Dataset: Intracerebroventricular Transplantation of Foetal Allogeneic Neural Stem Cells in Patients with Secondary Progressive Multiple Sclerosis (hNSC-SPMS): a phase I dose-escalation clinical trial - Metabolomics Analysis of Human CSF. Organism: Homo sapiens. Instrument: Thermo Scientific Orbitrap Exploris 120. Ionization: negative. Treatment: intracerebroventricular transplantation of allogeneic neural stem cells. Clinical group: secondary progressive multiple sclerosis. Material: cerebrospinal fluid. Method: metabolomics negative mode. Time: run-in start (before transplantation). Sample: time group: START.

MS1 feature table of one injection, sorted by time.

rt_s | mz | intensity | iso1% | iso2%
43 | 778.9921 | 6.6e5 | 32 | -
43 | 467.0112 | 5.2e5 | - | -
43 | 709.9789 | 4.7e5 | - | -
43 | 550.9462 | 4.6e5 | - | -
43 | 926.9672 | 4.4e5 | - | -
43 | 577.0099 | 4.3e5 | - | -
43 | 246.0748 | 4.3e5 | - | -
43 | 524.9957 | 3.8e5 | - | -
43 | 764.9763 | 2.6e5 | - | -
43 | 590.9889 | 2.5e5 | - | -
43 | 443.0136 | 2.5e5 | - | -
43 | 525.0167 | 2.4e5 | - | -
43 | 494.9950 | 2.2e5 | - | -
43 | 633.9551 | 1.7e5 | - | -
43 | 166.9938 | 1.4e6 | - | -
43 | 696.9890 | 1.3e6 | - | -
43 | 495.0061 | 1.3e6 | 15 | -
43 | 627.9758 | 8.5e5 | - | -
43 | 436.9643 | 7.6e5 | - | -
43 | 620.9679 | 6.5e5 | - | -
43 | 579.9664 | 5.2e5 | - | -
43 | 661.9694 | 5.2e5 | - | -
43 | 748.9452 | 4.9e5 | 44 | -
43 | 370.9924 | 4.4e5 | - | -
43 | 788.9371 | 3.8e5 | - | -
43 | 615.9905 | 3.8e5 | - | -
43 | 714.9521 | 3.7e5 | - | -
43 | 288.9893 | 3.7e5 | - | -
43 | 490.9726 | 3.3e5 | - | -
43 | 594.9610 | 3.1e5 | - | -
43 | 830.9484 | 3.0e5 | - | -
43 | 912.9510 | 2.9e5 | - | -
43 | 860.9952 | 2.6e5 | - | -
43 | 710.9683 | 2.4e5 | - | -
43 | 464.9592 | 2.4e5 | - | -
43 | 397.9751 | 1.5e5 | - | -
43 | 762.9608 | 1.3e6 | - | -
43 | 844.9640 | 9.0e5 | 20 | -
43 | 442.9926 | 7.3e5 | - | -
43 | 666.9425 | 6.3e5 | - | -
43 | 567.0270 | 5.4e5 | - | -
43 | 316.9842 | 3.1e5 | - | -
43 | 734.9471 | 2.7e5 | - | -
43 | 138.9989 | 2.1e5 | - | -
43 | 408.9694 | 2.1e5 | - | -
43 | 654.9789 | 2.1e5 | - | -
43 | 885.9612 | 2.1e5 | - | -
43 | 382.9561 | 1.9e5 | - | -
43 | 597.9459 | 1.8e5 | - | -
44 | 545.9727 | 1.1e6 | - | -
44 | 802.9534 | 9.8e5 | - | -
44 | 411.9907 | 8.0e5 | - | -
44 | 668.9771 | 5.7e5 | - | -
44 | 640.9639 | 4.5e5 | 48 | -
44 | 706.9348 | 3.0e5 | - | -
44 | 221.0019 | 2.9e5 | - | -
44 | 854.9086 | 2.9e5 | - | -
44 | 572.9753 | 2.8e5 | - | -
44 | 869.9303 | 2.6e5 | - | -
44 | 74.0248 | 2.6e5 | - | -
44 | 587.9800 | 2.5e5 | - | -
44 | 870.9396 | 2.3e5 | - | -
44 | 828.9309 | 2.2e5 | - | -
44 | 127.0378 | 2.1e5 | - | -
44 | 549.0145 | 2.0e5 | - | -
44 | 596.9367 | 1.9e5 | - | -
44 | 672.9416 | 1.8e5 | - | -
44 | 894.9010 | 1.8e5 | - | -
44 | 534.9414 | 1.4e5 | - | -
44 | 75.0088 | 1.2e6 | - | -
44 | 558.9612 | 5.9e5 | - | -
44 | 688.9730 | 5.2e5 | - | -
44 | 630.9595 | 4.1e5 | - | -
44 | 624.9317 | 3.3e5 | 64 | -
44 | 729.9750 | 3.1e5 | - | -
44 | 966.9594 | 2.9e5 | - | -
44 | 697.9939 | 2.7e5 | - | -
44 | 572.9589 | 2.4e5 | - | -
44 | 346.9738 | 2.1e5 | - | -
44 | 689.4754 | 1.9e5 | - | -
44 | 607.9492 | 1.8e5 | - | -
44 | 924.8910 | 1.7e5 | - | -
44 | 786.9221 | 1.2e6 | - | -
44 | 346.0189 | 1.1e6 | 26 | -
44 | 618.9509 | 1.0e6 | 39 | -
44 | 632.9488 | 5.6e5 | 42 | -
44 | 724.9155 | 4.5e5 | - | -
44 | 774.9416 | 4.3e5 | 44 | -
44 | 712.9632 | 3.5e5 | - | -
44 | 278.9865 | 3.1e5 | - | -
44 | 690.9035 | 2.7e5 | - | -
44 | 190.9550 | 2.1e5 | - | -
44 | 720.8931 | 2.0e5 | - | -
44 | 606.9706 | 1.2e6 | 41 | -
44 | 360.9895 | 8.1e5 | - | -
44 | 493.9938 | 7.1e5 | - | -
44 | 524.9674 | 6.4e5 | - | -
44 | 354.9611 | 5.7e5 | - | -
44 | 584.9392 | 5.1e5 | - | -
44 | 722.4611 | 3.8e5 | - | -
44 | 497.9634 | 3.4e5 | - | -
44 | 708.9405 | 3.2e5 | - | -
44 | 635.9913 | 3.1e5 | - | -
44 | 582.9219 | 2.8e5 | - | -
44 | 576.9518 | 2.7e5 | - | -
44 | 587.9537 | 2.5e5 | - | -
44 | 736.9241 | 2.4e5 | - | -
44 | 628.9812 | 2.3e5 | - | -
44 | 761.9236 | 2.3e5 | - | -
44 | 546.9790 | 2.0e5 | - | -
44 | 900.9298 | 1.9e5 | - | -
44 | 525.4691 | 1.8e5 | - | -
44 | 476.9574 | 1.8e5 | - | -
44 | 157.1234 | 1.7e5 | - | -
44 | 510.9798 | 1.2e5 | - | -
45 | 671.9331 | 7.8e5 | - | -
45 | 884.9566 | 6.6e5 | - | -
45 | 744.9116 | 6.5e5 | - | -
45 | 673.9501 | 5.2e5 | - | -
45 | 164.9781 | 4.8e5 | - | -
45 | 614.9585 | 4.4e5 | - | -
45 | 664.9254 | 3.9e5 | - | -
45 | 741.9557 | 3.6e5 | - | -
45 | 716.8997 | 3.3e5 | - | -
45 | 512.9866 | 2.6e5 | - | -
45 | 428.9769 | 2.1e5 | - | -
45 | 580.4680 | 2.0e5 | - | -
45 | 832.8972 | 1.9e5 | - | -
45 | 686.8697 | 1.9e5 | - | -
45 | 856.9443 | 1.8e5 | - | -
45 | 701.9325 | 1.8e5 | - | -
45 | 592.4487 | 1.6e5 | - | -
45 | 706.4278 | 1.6e5 | - | -
45 | 921.9068 | 1.5e5 | - | -
45 | 700.9540 | 7.7e5 | 43 | -
45 | 810.8835 | 5.6e5 | - | -
45 | 538.9647 | 4.3e5 | - | -
45 | 950.9278 | 4.2e5 | - | -
45 | 594.9894 | 3.7e5 | - | -
45 | 765.9169 | 3.7e5 | - | -
45 | 798.9023 | 3.6e5 | - | -
45 | 599.4567 | 3.6e5 | - | -
45 | 688.9451 | 3.4e5 | 48 | -
45 | 655.9581 | 3.3e5 | 57 | -
45 | 573.9558 | 3.2e5 | - | -
45 | 369.9801 | 3.1e5 | - | -
45 | 847.9206 | 3.0e5 | - | -
45 | 615.9082 | 2.8e5 | - | -
45 | 859.9003 | 1.9e5 | - | -
45 | 732.9027 | 1.7e5 | - | -
45 | 676.9925 | 1.6e5 | - | -
45 | 638.9472 | 1.3e6 | - | -
45 | 91.0221 | 1.2e6 | - | -
45 | 720.9503 | 1.1e6 | - | -
45 | 577.9494 | 1.1e6 | - | -
45 | 314.9687 | 8.5e5 | - | -
45 | 647.9717 | 7.9e5 | - | -
45 | 733.9402 | 6.4e5 | - | -
45 | 663.9177 | 5.3e5 | - | -
45 | 329.9877 | 4.7e5 | - | -
45 | 679.9199 | 3.0e5 | - | -
45 | 850.8756 | 2.5e5 | - | -
45 | 672.4349 | 2.5e5 | - | -
45 | 768.8724 | 2.4e5 | - | -
45 | 585.9653 | 2.2e5 | - | -
45 | 650.8994 | 2.2e5 | - | -
45 | 577.9208 | 2.1e5 | - | -
45 | 326.9663 | 1.8e5 | - | -
45 | 560.9091 | 1.8e5 | - | -
45 | 842.8878 | 1.7e5 | - | -
45 | 565.9689 | 1.0e6 | 36 | -
45 | 182.9887 | 8.8e5 | - | -
45 | 556.9442 | 8.4e5 | - | -
45 | 610.9354 | 7.9e5 | 63 | -
45 | 590.9676 | 7.5e5 | - | -
45 | 662.9086 | 5.5e5 | - | -
45 | 827.9226 | 4.9e5 | - | -
45 | 705.9259 | 4.6e5 | - | -
45 | 728.8803 | 4.4e5 | - | -
45 | 570.9418 | 4.3e5 | - | -
45 | 589.9302 | 4.2e5 | - | -
45 | 892.8866 | 4.1e5 | - | -
45 | 660.4542 | 4.1e5 | - | -
45 | 681.4595 | 3.5e5 | - | -
45 | 553.9882 | 3.5e5 | - | -
45 | 778.9345 | 3.5e5 | - | -
45 | 483.9657 | 3.5e5 | - | -
45 | 451.9833 | 3.4e5 | - | -
45 | 772.9063 | 3.3e5 | - | -
45 | 713.4362 | 3.2e5 | - | -
45 | 755.9530 | 3.2e5 | - | -
45 | 618.9228 | 3.1e5 | - | -
45 | 558.4550 | 3.0e5 | 59 | -
45 | 763.9653 | 2.9e5 | - | -
45 | 601.9109 | 2.6e5 | - | -
45 | 660.9313 | 2.4e5 | - | -
45 | 750.9802 | 2.3e5 | - | -
45 | 654.8930 | 2.2e5 | - | -
45 | 775.4431 | 1.9e5 | - | -
45 | 849.9367 | 1.9e5 | - | -
45 | 826.8574 | 1.8e5 | - | -
45 | 645.4311 | 1.8e5 | - | -
45 | 638.8902 | 1.8e5 | - | -
45 | 750.8940 | 1.7e5 | - | -
45 | 94.9806 | 1.5e5 | - | -
46 | 557.9534 | 1.2e6 | - | -
46 | 586.9743 | 1.2e6 | - | -
46 | 651.9370 | 9.5e5 | - | -
46 | 868.9250 | 8.3e5 | - | -
46 | 504.9710 | 7.4e5 | - | -
46 | 569.9339 | 6.9e5 | - | -
46 | 591.9471 | 6.0e5 | 39 | -
46 | 182.0128 | 5.7e5 | - | -
46 | 685.9305 | 4.5e5 | - | -
46 | 693.4401 | 3.5e5 | - | -
46 | 726.9323 | 3.4e5 | - | -
46 | 603.9277 | 3.3e5 | - | -
46 | 738.9139 | 3.2e5 | - | -
46 | 495.9464 | 3.1e5 | - | -
46 | 628.4775 | 3.0e5 | - | -
46 | 700.9256 | 3.0e5 | - | -
46 | 654.9210 | 2.8e5 | - | -
46 | 736.8963 | 2.7e5 | - | -
46 | 794.9382 | 2.7e5 | - | -
46 | 578.4513 | 2.7e5 | - | -
46 | 818.8993 | 2.6e5 | - | -
46 | 507.9270 | 2.3e5 | - | -
46 | 505.4726 | 2.2e5 | - | -
46 | 900.9023 | 2.2e5 | - | -
46 | 553.9595 | 2.0e5 | - | -
46 | 524.9386 | 1.9e5 | - | -
46 | 760.8857 | 1.8e5 | - | -
46 | 740.9789 | 1.8e5 | - | -
46 | 861.9170 | 1.6e5 | - | -
46 | 552.9906 | 1.2e5 | - | -
46 | 622.9160 | 9.5e5 | 37 | -
46 | 508.9644 | 7.1e5 | - | -
46 | 908.9179 | 5.5e5 | - | -
46 | 745.9205 | 5.1e5 | 71 | -
46 | 606.9419 | 4.4e5 | - | -
46 | 667.9390 | 4.1e5 | - | -
46 | 779.9146 | 3.2e5 | - | -
46 | 839.9040 | 3.1e5 | 53 | -
46 | 652.4388 | 3.1e5 | - | -
46 | 871.8813 | 2.1e5 | - | -
46 | 664.4193 | 1.9e5 | - | -
46 | 244.9632 | 1.7e5 | - | -
46 | 613.9603 | 1.7e5 | - | -
46 | 873.8974 | 1.6e5 | - | -
46 | 691.9011 | 1.4e5 | - | -
46 | 701.0229 | 1.4e5 | - | -
46 | 644.9291 | 4.1e5 | - | -
46 | 717.9072 | 2.7e5 | - | -
46 | 611.4370 | 2.4e5 | - | -
46 | 754.4379 | 2.4e5 | - | -
46 | 729.9468 | 2.3e5 | - | -
46 | 932.8786 | 2.1e5 | - | -
46 | 479.9782 | 2.1e5 | - | -
46 | 855.9099 | 1.9e5 | - | -
46 | 640.9357 | 1.9e5 | - | -
46 | 811.8891 | 1.9e5 | - | -
46 | 633.9555 | 1.8e5 | - | -
46 | 902.9216 | 1.6e5 | - | -
46 | 766.4187 | 1.4e5 | - | -
46 | 794.9662 | 1.4e5 | - | -
47 | 528.9323 | 4.7e5 | 41 | -
47 | 787.9281 | 4.3e5 | - | -
47 | 757.9008 | 3.1e5 | - | -
47 | 475.9502 | 3.1e5 | - | -
47 | 642.9123 | 2.9e5 | - | -
47 | 880.9056 | 2.3e5 | - | -
47 | 634.8965 | 1.4e5 | - | -
47 | 659.9524 | 9.9e5 | - | -
47 | 630.9317 | 8.2e5 | - | -
47 | 683.9138 | 4.5e5 | - | -
47 | 851.8837 | 3.5e5 | - | -
47 | 697.9115 | 3.5e5 | - | -
47 | 626.9373 | 3.2e5 | - | -
47 | 548.9287 | 2.9e5 | - | -
47 | 562.9258 | 2.5e5 | - | -
47 | 612.4449 | 2.3e5 | - | -
47 | 638.9198 | 2.3e5 | - | -
47 | 572.9586 | 2.2e5 | - | -
47 | 600.4642 | 2.1e5 | - | -
47 | 769.8807 | 1.8e5 | - | -
47 | 835.9117 | 1.4e5 | - | -
47 | 779.9958 | 1.2e5 | - | -
47 | 639.9565 | 1.2e6 | - | -
47 | 536.9479 | 5.8e5 | - | -
47 | 652.9443 | 5.0e5 | - | -
47 | 815.9430 | 4.8e5 | - | -
47 | 533.9860 | 3.8e5 | - | -
47 | 640.4581 | 3.6e5 | - | -
47 | 777.8975 | 3.2e5 | - | -
47 | 120.0316 | 3.1e5 | - | -
47 | 675.8981 | 2.8e5 | 56 | -
47 | 782.9569 | 2.6e5 | - | -
47 | 570.4353 | 2.6e5 | - | -
47 | 625.9403 | 2.6e5 | - | -
47 | 581.9145 | 2.5e5 | - | -
47 | 773.9055 | 2.3e5 | - | -
47 | 802.8962 | 2.2e5 | - | -
47 | 696.9598 | 2.2e5 | - | -
47 | 720.9214 | 2.1e5 | - | -
47 | 856.9446 | 2.0e5 | - | -
47 | 812.8982 | 2.0e5 | - | -
47 | 608.9006 | 2.0e5 | - | -
47 | 835.9398 | 2.0e5 | - | -
47 | 806.8913 | 1.9e5 | - | -
47 | 553.0375 | 1.8e5 | - | -
47 | 893.8925 | 1.8e5 | - | -
47 | 561.9814 | 1.7e5 | - | -
47 | 693.9181 | 1.7e5 | - | -
47 | 966.9024 | 1.5e5 | - | -
47 | 621.4699 | 1.4e5 | - | -
47 | 73.0295 | 1.3e5 | - | -
47 | 704.9191 | 1.2e6 | - | -
47 | 692.9382 | 8.0e5 | 59 | -
47 | 712.9347 | 6.7e5 | - | -
47 | 721.9591 | 6.5e5 | - | -
47 | 826.9145 | 6.3e5 | - | -
47 | 753.9361 | 5.6e5 | - | -
47 | 587.4759 | 3.5e5 | - | -
47 | 648.4738 | 3.2e5 | - | -
47 | 884.8993 | 2.6e5 | - | -
47 | 794.9101 | 2.6e5 | - | -
47 | 509.9437 | 2.3e5 | - | -
47 | 695.8942 | 2.2e5 | - | -
47 | 860.9378 | 2.1e5 | - | -
47 | 933.8875 | 1.9e5 | - | -
47 | 888.9225 | 1.8e5 | - | -
47 | 746.4222 | 1.7e5 | - | -
47 | 623.4177 | 1.5e5 | - | -
47 | 686.4325 | 1.5e5 | - | -
47 | 113.9935 | 1.2e5 | - | -
48 | 647.9439 | 4.5e5 | 48 | -
48 | 909.9247 | 3.2e5 | - | -
48 | 585.9360 | 2.6e5 | - | -
48 | 974.8888 | 1.6e5 | - | -
48 | 885.8784 | 1.1e5 | - | -
48 | 546.4743 | 3.5e5 | - | -
48 | 803.9599 | 3.5e5 | - | -
48 | 767.9337 | 2.8e5 | - | -
48 | 676.9639 | 2.7e5 | - | -
48 | 669.4788 | 2.6e5 | - | -
48 | 702.9711 | 2.5e5 | - | -
48 | 753.9084 | 2.2e5 | - | -
48 | 799.4047 | 1.9e5 | 122 | -
48 | 900.8732 | 1.5e5 | - | -
48 | 538.0202 | 1.5e5 | - | -
48 | 908.8598 | 1.2e5 | - | -
48 | 576.9976 | 1.0e5 | - | -
48 | 696.9325 | 4.0e5 | - | -
48 | 671.9048 | 3.2e5 | - | -
48 | 635.9631 | 2.8e5 | - | -
48 | 782.9294 | 2.4e5 | - | -
48 | 227.1013 | 2.3e5 | - | -
48 | 599.9343 | 1.8e5 | - | -
48 | 876.9123 | 1.8e5 | - | -
48 | 754.9735 | 1.8e5 | - | -
48 | 720.8930 | 1.6e5 | - | -
48 | 741.9273 | 3.2e5 | - | -
48 | 659.9247 | 3.2e5 | - | -
48 | 672.9706 | 3.0e5 | - | -
48 | 712.9064 | 2.7e5 | - | -
48 | 565.9401 | 2.4e5 | - | -
48 | 924.8909 | 2.0e5 | - | -
48 | 494.9487 | 1.9e5 | - | -
48 | 591.9709 | 1.7e5 | - | -
48 | 93.0207 | 1.6e5 | - | -
48 | 147.9589 | 1.2e5 | - | -
49 | 426.9613 | 6.4e5 | - | -
49 | 548.9570 | 6.1e5 | - | -
49 | 487.9308 | 1.3e5 | - | -
49 | 346.9738 | 1.2e5 | - | -
49 | 466.9538 | 4.5e5 | - | -
49 | 532.9255 | 3.8e5 | - | -
49 | 614.9292 | 3.4e5 | - | -
49 | 502.9360 | 3.2e5 | - | -
49 | 542.9287 | 2.2e5 | - | -
49 | 521.9243 | 1.8e5 | - | -
49 | 744.8545 | 1.5e5 | - | -
49 | 678.8824 | 1.4e5 | - | -
49 | 326.9663 | 1.3e5 | - | -
49 | 518.9101 | 1.1e5 | - | -
49 | 552.8933 | 1.1e5 | - | -
49 | 248.9854 | 1.0e5 | - | -
49 | 600.9132 | 1.0e5 | - | -
49 | 434.9486 | 1.3e6 | 10 | -
49 | 474.9411 | 8.3e5 | - | -
49 | 156.9909 | 7.0e5 | - | -
49 | 540.9129 | 6.6e5 | - | -
49 | 215.0328 | 5.6e5 | - | -
49 | 344.9581 | 5.6e5 | - | -
49 | 646.8773 | 4.0e5 | - | -
49 | 384.9507 | 3.7e5 | - | -
49 | 580.9054 | 3.7e5 | - | -
49 | 302.9477 | 3.5e5 | - | -
49 | 94.9806 | 3.4e5 | - | -
49 | 450.9226 | 3.2e5 | - | -
